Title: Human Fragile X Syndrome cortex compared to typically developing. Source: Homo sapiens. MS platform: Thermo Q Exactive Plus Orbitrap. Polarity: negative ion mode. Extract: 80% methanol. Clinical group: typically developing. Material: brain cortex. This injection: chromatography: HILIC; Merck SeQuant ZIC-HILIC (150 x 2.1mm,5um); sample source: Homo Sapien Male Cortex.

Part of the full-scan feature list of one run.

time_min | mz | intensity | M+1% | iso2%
10.25 | 536.069 | 3.7e4 | - | -
10.25 | 100.039 | 3.6e4 | - | -
10.25 | 307.116 | 3.6e4 | - | -
10.25 | 164.115 | 3.6e4 | - | -
10.25 | 303.025 | 3.0e4 | - | -
10.25 | 226.035 | 1.2e5 | - | -
10.25 | 272.089 | 6.5e4 | - | -
10.27 | 303.098 | 7.7e4 | - | -
10.27 | 428.079 | 5.6e4 | - | -
10.27 | 576.091 | 5.0e4 | - | -
10.28 | 306.091 | 3.5e4 | - | -
10.30 | 121.028 | 3.2e5 | - | -
10.30 | 114.055 | 2.6e5 | - | -
10.30 | 96.008 | 2.5e5 | - | -
10.30 | 303.102 | 1.0e5 | - | -
10.30 | 126.030 | 6.0e4 | - | -
10.30 | 156.066 | 4.1e4 | - | -
10.30 | 75.771 | 3.8e4 | - | -
10.30 | 144.110 | 3.3e4 | - | -
10.30 | 131.070 | 3.0e4 | - | -
10.30 | 126.091 | 3.0e4 | - | -
10.32 | 350.103 | 5.3e4 | - | -
10.32 | 535.085 | 4.3e4 | - | -
10.34 | 151.037 | 1.8e5 | - | -
10.34 | 125.023 | 1.7e5 | - | -
10.34 | 132.056 | 1.0e5 | - | -
10.34 | 523.058 | 7.4e4 | 20 | -
10.34 | 80.964 | 6.7e4 | - | -
10.34 | 244.046 | 4.1e4 | - | -
10.34 | 302.011 | 4.0e4 | - | -
10.34 | 105.045 | 3.1e4 | - | -
10.35 | 447.063 | 1.6e5 | 16 | -
10.35 | 425.051 | 3.4e4 | - | -
10.37 | 96.008 | 2.8e5 | - | -
10.37 | 130.032 | 1.6e5 | - | -
10.37 | 304.062 | 1.2e5 | 16 | -
10.37 | 461.028 | 9.8e4 | - | -
10.37 | 481.001 | 8.1e4 | 18 | 44
10.37 | 200.056 | 6.8e4 | - | -
10.37 | 423.043 | 6.6e4 | 24 | -
10.37 | 685.111 | 5.5e4 | 22 | -
10.37 | 118.040 | 4.0e4 | - | -
10.37 | 545.041 | 3.8e4 | - | -
10.39 | 443.017 | 2.8e5 | 18 | -
10.39 | 615.260 | 8.0e4 | - | -
10.39 | 91.029 | 6.7e4 | - | -
10.39 | 155.045 | 6.6e4 | - | -
10.39 | 162.957 | 5.8e4 | - | -
10.39 | 569.239 | 5.0e4 | - | -
10.39 | 113.060 | 4.1e4 | - | -
10.39 | 303.107 | 3.7e4 | - | -
10.39 | 303.055 | 3.2e4 | - | -
10.39 | 381.061 | 3.0e4 | - | -
10.40 | 425.007 | 4.2e4 | - | -
10.42 | 115.075 | 2.7e5 | - | -
10.42 | 206.038 | 1.1e5 | - | -
10.42 | 629.276 | 7.2e4 | - | -
10.42 | 345.040 | 3.7e4 | - | -
10.44 | 125.023 | 2.3e5 | - | -
10.44 | 325.066 | 1.8e5 | 14 | -
10.44 | 89.021 | 4.3e4 | - | -
10.44 | 601.245 | 3.6e4 | - | -
10.44 | 213.143 | 3.1e4 | - | -
10.44 | 215.129 | 2.9e4 | - | -
10.44 | 616.264 | 3.1e4 | - | -
10.46 | 545.103 | 8.9e4 | 22 | -
10.46 | 332.021 | 3.3e4 | - | -
10.46 | 630.279 | 3.2e4 | - | -
10.46 | 445.014 | 3.2e4 | - | -
10.47 | 643.291 | 3.7e4 | - | -
10.49 | 368.059 | 5.4e4 | - | -
10.49 | 125.096 | 3.4e4 | - | -
10.49 | 241.012 | 3.0e5 | 7 | -
10.51 | 393.109 | 5.4e4 | 23 | -
10.51 | 124.006 | 3.0e4 | - | -
10.52 | 226.942 | 1.4e5 | - | -
10.54 | 80.964 | 5.9e4 | - | -
10.54 | 276.092 | 5.2e4 | - | -
10.54 | 220.900 | 4.3e4 | - | -
10.54 | 471.066 | 4.1e4 | 17 | -
10.56 | 136.949 | 1.0e5 | - | -
10.56 | 152.926 | 3.8e4 | - | -
10.56 | 375.116 | 5.1e4 | - | -
10.58 | 154.061 | 1.1e5 | - | -
10.58 | 201.135 | 9.2e4 | - | -
10.58 | 312.891 | 8.6e4 | - | -
10.58 | 160.061 | 3.4e4 | - | -
10.58 | 549.098 | 3.2e4 | - | -
10.58 | 149.060 | 2.9e4 | - | -
10.59 | 242.067 | 2.5e5 | 10 | -
10.59 | 398.956 | 3.4e4 | - | -
10.61 | 416.966 | 3.6e4 | - | -
10.63 | 87.007 | 1.5e5 | - | -
10.63 | 209.030 | 1.5e5 | - | -
10.63 | 338.067 | 6.1e4 | - | -
10.63 | 136.051 | 3.5e4 | - | -
10.63 | 122.035 | 3.0e4 | - | -
10.63 | 175.062 | 3.0e4 | - | -
10.64 | 414.978 | 7.2e4 | - | -
10.64 | 250.039 | 5.9e4 | - | -
10.66 | 337.000 | 2.3e5 | - | -
10.66 | 519.053 | 8.1e4 | - | -
10.66 | 80.964 | 7.2e4 | - | -
10.66 | 118.950 | 7.0e4 | - | -
10.66 | 190.035 | 5.0e4 | - | -
10.66 | 232.925 | 4.3e4 | - | -
10.66 | 132.867 | 3.3e4 | - | -
10.66 | 133.991 | 3.2e4 | - | -
10.66 | 96.984 | 3.0e4 | - | -
10.68 | 149.008 | 1.8e5 | - | -
10.68 | 281.005 | 1.1e5 | 11 | -
10.68 | 378.982 | 9.2e4 | 12 | -
10.68 | 187.024 | 7.1e4 | - | -
10.68 | 318.989 | 6.3e4 | - | -
10.68 | 118.997 | 4.6e4 | - | -
10.68 | 353.005 | 4.2e4 | - | -
10.68 | 202.943 | 3.8e4 | - | -
10.68 | 330.902 | 2.9e4 | - | -
10.68 | 175.024 | 2.9e4 | - | -
10.69 | 294.029 | 9.0e4 | - | -
10.71 | 146.045 | 3.0e5 | - | -
10.71 | 107.035 | 2.3e5 | - | -
10.71 | 132.056 | 1.2e5 | - | -
10.71 | 318.095 | 1.1e5 | - | -
10.71 | 83.024 | 8.3e4 | - | -
10.71 | 82.040 | 4.7e4 | - | -
10.71 | 263.035 | 3.5e4 | - | -
10.71 | 81.045 | 3.2e4 | - | -
10.71 | 476.959 | 3.2e4 | - | -
10.71 | 390.982 | 3.0e4 | - | -
10.73 | 165.040 | 1.6e5 | - | -
10.73 | 158.943 | 4.5e4 | - | -
10.73 | 238.898 | 3.6e4 | - | -
10.73 | 173.957 | 3.4e4 | - | -
10.73 | 140.071 | 3.2e4 | - | -
10.75 | 613.142 | 1.1e5 | - | -
10.75 | 276.895 | 3.5e4 | - | -
10.75 | 86.023 | 3.4e4 | - | -
10.75 | 413.034 | 3.2e4 | - | -
10.78 | 74.992 | 1.4e5 | - | -
10.78 | 252.924 | 8.6e4 | - | -
10.78 | 120.011 | 4.2e4 | - | -
10.78 | 633.129 | 1.1e5 | 26 | 9
10.80 | 166.974 | 3.4e5 | - | -
10.80 | 172.957 | 3.1e5 | - | -
10.80 | 305.069 | 2.2e5 | 25 | -
10.80 | 244.953 | 1.3e5 | - | -
10.80 | 143.034 | 4.7e4 | - | -
10.80 | 148.990 | 3.7e4 | - | -
10.80 | 148.964 | 3.5e4 | - | -
10.80 | 198.924 | 2.9e4 | - | -
10.83 | 115.075 | 2.4e5 | 7 | -
10.83 | 246.062 | 1.5e5 | - | -
10.83 | 218.013 | 9.0e4 | - | -
10.83 | 199.969 | 8.7e4 | - | -
10.83 | 322.930 | 8.1e4 | 14 | -
10.83 | 228.051 | 7.9e4 | - | -
10.83 | 348.105 | 5.9e4 | - | -
10.83 | 313.004 | 5.9e4 | - | -
10.83 | 156.935 | 4.4e4 | - | -
10.83 | 196.928 | 3.7e4 | - | -
10.83 | 667.066 | 3.3e4 | 44 | -
10.85 | 168.980 | 1.0e5 | - | -
10.85 | 176.941 | 6.3e4 | - | -
10.85 | 89.020 | 4.8e4 | - | -
10.88 | 111.008 | 3.0e5 | - | -
10.88 | 154.946 | 1.9e5 | - | -
10.88 | 588.076 | 1.8e5 | - | -
10.90 | 113.035 | 1.6e5 | - | -
10.90 | 91.029 | 7.1e4 | - | -
10.90 | 80.964 | 7.0e4 | - | -
10.90 | 134.035 | 7.0e4 | - | -
10.90 | 130.040 | 6.5e4 | - | -
10.90 | 150.066 | 6.1e4 | - | -
10.90 | 110.035 | 4.6e4 | - | -
10.90 | 162.066 | 4.0e4 | - | -
10.90 | 72.992 | 3.5e4 | - | -
10.90 | 202.072 | 3.3e4 | - | -
10.93 | 121.028 | 2.9e5 | - | -
10.93 | 129.091 | 1.6e5 | - | -
10.93 | 74.992 | 1.3e5 | - | -
10.93 | 259.013 | 1.1e5 | - | -
10.93 | 302.065 | 6.8e4 | - | -
10.93 | 589.079 | 3.3e4 | - | -
10.95 | 103.002 | 2.0e5 | - | -
10.95 | 275.018 | 1.3e5 | - | -
10.95 | 288.950 | 1.1e5 | - | -
10.95 | 96.976 | 8.5e4 | - | -
10.95 | 397.039 | 6.6e4 | 15 | -
10.95 | 201.113 | 3.6e4 | - | -
10.95 | 185.056 | 3.4e4 | - | -
10.95 | 269.039 | 3.3e4 | - | -
10.95 | 287.954 | 3.3e4 | - | -
10.95 | 206.002 | 3.0e4 | - | -
10.97 | 293.045 | 1.8e5 | - | -
10.97 | 355.089 | 4.0e4 | 16 | -
10.97 | 76.990 | 3.1e4 | - | -
11.00 | 138.970 | 2.3e5 | - | -
11.00 | 118.941 | 1.2e5 | - | -
11.00 | 210.972 | 6.9e4 | - | -
11.00 | 191.009 | 6.3e4 | - | -
11.02 | 143.107 | 2.5e5 | - | -
11.02 | 105.018 | 9.2e4 | - | -
11.02 | 116.982 | 7.3e4 | - | -
11.05 | 121.028 | 3.0e5 | - | -
11.05 | 345.025 | 5.3e4 | - | -
11.05 | 89.020 | 4.6e4 | - | -
11.05 | 443.021 | 6.0e4 | 27 | -
11.07 | 74.992 | 1.4e5 | - | -
11.07 | 186.114 | 3.2e4 | - | -
11.10 | 338.989 | 2.0e5 | 11 | 2
11.10 | 194.936 | 8.8e4 | - | -
11.10 | 150.066 | 3.7e4 | - | -
11.10 | 110.035 | 3.0e4 | - | -
11.12 | 107.035 | 2.5e5 | - | -
11.12 | 129.091 | 1.7e5 | - | -
11.12 | 132.056 | 1.5e5 | - | -
11.12 | 191.010 | 1.1e5 | - | -
11.12 | 91.029 | 6.9e4 | - | -
11.12 | 157.051 | 6.8e4 | - | -
11.12 | 148.051 | 6.7e4 | - | -
11.12 | 130.040 | 6.5e4 | - | -
11.12 | 120.056 | 6.5e4 | - | -
11.12 | 122.035 | 5.6e4 | - | -
11.12 | 134.035 | 4.4e4 | - | -
11.12 | 348.903 | 4.2e4 | - | -
11.12 | 92.024 | 3.3e4 | - | -
11.14 | 252.915 | 1.0e5 | - | -
11.14 | 158.934 | 5.9e4 | - | -
11.14 | 254.904 | 4.4e4 | - | -
11.14 | 215.129 | 3.0e4 | - | -
11.17 | 174.937 | 3.5e5 | - | -
11.17 | 293.998 | 1.4e5 | - | -
11.17 | 302.967 | 1.2e5 | - | -
11.17 | 188.056 | 3.6e4 | - | -
11.17 | 336.859 | 7.4e4 | - | -
11.19 | 85.028 | 2.4e5 | - | -
11.19 | 196.923 | 1.2e5 | - | -
11.19 | 136.939 | 1.1e5 | - | -
11.19 | 97.958 | 7.1e4 | - | -
11.19 | 89.020 | 5.6e4 | - | -
11.19 | 96.963 | 4.9e4 | - | -
11.19 | 288.987 | 3.8e4 | - | -
11.19 | 238.889 | 3.3e4 | - | -
11.22 | 114.055 | 2.6e5 | - | -
11.22 | 625.187 | 2.1e5 | 24 | -
11.22 | 79.956 | 1.7e5 | - | -
11.22 | 216.918 | 1.1e5 | - | -
11.22 | 212.989 | 8.0e4 | - | -
11.22 | 152.917 | 3.7e4 | - | -
11.22 | 199.097 | 3.5e4 | - | -
11.22 | 369.000 | 3.0e4 | - | -
11.24 | 193.023 | 2.4e5 | - | -
11.24 | 112.011 | 1.3e5 | - | -
11.24 | 98.963 | 7.4e4 | - | -
11.24 | 218.905 | 5.6e4 | - | -
11.24 | 232.883 | 5.4e4 | - | -
11.24 | 314.865 | 4.8e4 | - | -
11.24 | 336.869 | 4.2e4 | - | -
11.24 | 270.926 | 4.0e4 | - | -
11.24 | 139.973 | 3.9e4 | - | -
11.24 | 238.879 | 3.4e4 | - | -
11.24 | 238.891 | 3.4e4 | - | -
11.24 | 190.992 | 3.0e4 | - | -
11.27 | 87.007 | 2.5e5 | - | -
11.27 | 123.044 | 1.8e5 | - | -
11.27 | 191.010 | 1.2e5 | - | -
11.27 | 140.965 | 7.9e4 | - | -
11.27 | 176.932 | 5.9e4 | - | -
11.27 | 134.915 | 4.0e4 | - | -
11.27 | 156.102 | 3.6e4 | - | -
11.27 | 206.163 | 3.5e4 | - | -
11.27 | 154.998 | 2.9e4 | - | -
11.29 | 118.941 | 2.9e5 | - | -
11.29 | 107.035 | 2.3e5 | - | -
11.29 | 109.040 | 1.9e5 | - | -
11.29 | 83.024 | 1.9e5 | - | -
11.29 | 371.975 | 1.2e5 | - | -
11.29 | 145.050 | 1.0e5 | - | -
11.29 | 92.024 | 8.9e4 | - | -
11.29 | 91.029 | 7.5e4 | - | -
11.29 | 134.035 | 6.9e4 | - | -
11.29 | 157.051 | 5.8e4 | - | -
11.29 | 148.043 | 4.3e4 | - | -
11.29 | 81.044 | 4.1e4 | - | -
11.29 | 137.035 | 3.9e4 | - | -
11.29 | 314.874 | 3.6e4 | - | -
11.31 | 114.055 | 2.4e5 | - | -
11.31 | 191.012 | 8.5e4 | - | -
11.31 | 450.949 | 7.3e4 | - | -
11.31 | 605.074 | 4.8e4 | - | -
11.31 | 191.007 | 4.0e4 | - | -
11.34 | 143.107 | 2.5e5 | - | -
11.34 | 187.024 | 5.9e4 | - | -
11.34 | 301.532 | 3.3e4 | 28 | -
11.36 | 80.964 | 6.8e4 | - | -
11.36 | 462.067 | 5.5e4 | 23 | -
11.36 | 125.023 | 4.0e4 | - | -
11.39 | 604.071 | 2.5e5 | - | -
11.39 | 252.924 | 4.7e4 | - | -
11.39 | 235.046 | 3.6e4 | - | -
11.41 | 74.992 | 1.4e5 | - | -
11.41 | 234.914 | 7.1e4 | - | -
11.41 | 230.530 | 5.1e4 | - | -
11.41 | 175.024 | 4.8e4 | - | -
11.44 | 121.028 | 3.0e5 | - | -
11.44 | 259.013 | 1.0e5 | 8 | 9
11.44 | 432.126 | 7.2e4 | - | -
11.44 | 196.928 | 4.4e4 | - | -
11.44 | 143.034 | 4.0e4 | - | -
11.44 | 113.034 | 3.0e4 | - | -
11.49 | 111.008 | 3.5e5 | - | -
11.49 | 132.029 | 9.7e4 | - | -
11.49 | 216.981 | 3.5e4 | - | -
11.49 | 234.921 | 3.2e4 | - | -
11.49 | 236.903 | 3.0e4 | - | -
11.51 | 195.050 | 9.7e4 | - | -
11.51 | 145.061 | 3.1e4 | - | -
11.53 | 216.135 | 8.3e4 | - | -
11.53 | 216.928 | 8.0e4 | - | -
11.53 | 124.006 | 4.6e4 | - | -
11.54 | 273.024 | 4.3e4 | - | -
11.56 | 171.062 | 3.5e4 | - | -
11.56 | 306.077 | 1.9e5 | - | -
11.58 | 285.155 | 2.6e5 | 11 | -
11.58 | 305.048 | 2.1e5 | - | -
11.58 | 251.042 | 1.6e5 | - | -
11.61 | 171.074 | 5.8e4 | - | -
11.63 | 129.091 | 1.7e5 | - | -
11.63 | 189.072 | 7.0e4 | - | -
11.63 | 251.029 | 4.6e4 | - | -
11.63 | 176.935 | 4.5e4 | - | -
11.63 | 123.901 | 4.4e4 | - | -
11.65 | 143.107 | 2.5e5 | - | -
11.65 | 107.035 | 1.9e5 | - | -
11.65 | 422.088 | 1.4e5 | 16 | -
11.65 | 148.051 | 6.6e4 | - | -
11.65 | 136.051 | 5.7e4 | - | -
11.65 | 122.035 | 5.1e4 | - | -
11.65 | 157.051 | 4.8e4 | - | -
11.65 | 105.045 | 3.3e4 | - | -
11.65 | 86.023 | 3.2e4 | - | -
11.68 | 132.056 | 9.7e4 | - | -
11.68 | 229.065 | 5.3e4 | - | -
11.68 | 130.040 | 4.6e4 | - | -
11.68 | 118.040 | 3.6e4 | - | -
11.70 | 198.917 | 4.3e4 | - | -
11.70 | 113.060 | 3.2e4 | - | -
11.75 | 89.020 | 4.5e4 | - | -
11.76 | 404.131 | 1.3e5 | - | -
11.78 | 74.992 | 1.5e5 | - | -
11.80 | 140.071 | 3.3e4 | - | -
11.82 | 158.943 | 6.1e4 | - | -
11.82 | 390.116 | 5.6e4 | - | -
11.85 | 143.107 | 2.5e5 | - | -
11.85 | 90.970 | 1.4e5 | - | -
11.85 | 304.061 | 3.6e4 | - | -
11.85 | 187.119 | 3.4e4 | - | -
11.87 | 96.976 | 8.5e4 | - | -
11.90 | 250.948 | 3.5e4 | - | -
11.90 | 411.090 | 3.3e4 | - | -
11.90 | 121.051 | 3.3e4 | - | -
11.90 | 92.024 | 3.3e4 | - | -
11.90 | 244.167 | 7.9e4 | 15 | -
11.90 | 302.052 | 6.9e4 | 15 | -
11.92 | 85.028 | 1.9e5 | - | -
11.92 | 159.113 | 1.6e5 | - | -
11.92 | 122.966 | 6.2e4 | - | -
11.95 | 194.939 | 5.4e4 | - | -
11.95 | 376.100 | 3.4e4 | - | -
11.99 | 143.107 | 2.4e5 | - | -
11.99 | 120.995 | 5.9e4 | - | -
12.00 | 543.952 | 3.4e4 | 35 | -
12.02 | 204.033 | 6.8e4 | - | -
12.02 | 134.959 | 4.4e4 | - | -
12.02 | 126.055 | 4.4e4 | - | -
12.02 | 194.905 | 3.1e4 | - | -
12.04 | 579.028 | 8.7e4 | 19 | -
12.04 | 176.941 | 8.7e4 | - | -
12.04 | 80.964 | 7.0e4 | - | -
12.04 | 198.923 | 5.9e4 | - | -
12.05 | 521.984 | 8.0e4 | 17 | 4
12.09 | 74.992 | 1.6e5 | - | -
12.09 | 248.023 | 6.1e4 | - | -
12.09 | 133.991 | 3.3e4 | - | -
12.12 | 123.044 | 1.9e5 | - | -
12.12 | 224.916 | 4.8e4 | - | -
12.12 | 246.930 | 4.3e4 | - | -
12.14 | 174.040 | 2.6e5 | - | -
12.14 | 294.029 | 3.9e4 | - | -
12.14 | 192.919 | 3.7e4 | - | -
12.14 | 152.926 | 3.3e4 | - | -
12.16 | 89.027 | 3.0e4 | - | -
12.21 | 208.934 | 8.8e4 | - | -
12.21 | 204.913 | 4.2e4 | - | -
12.21 | 228.932 | 3.5e4 | - | -
12.24 | 109.039 | 2.1e5 | - | -
12.24 | 132.056 | 1.8e5 | - | -
12.24 | 133.051 | 5.1e4 | - | -
12.24 | 315.849 | 5.0e4 | - | -
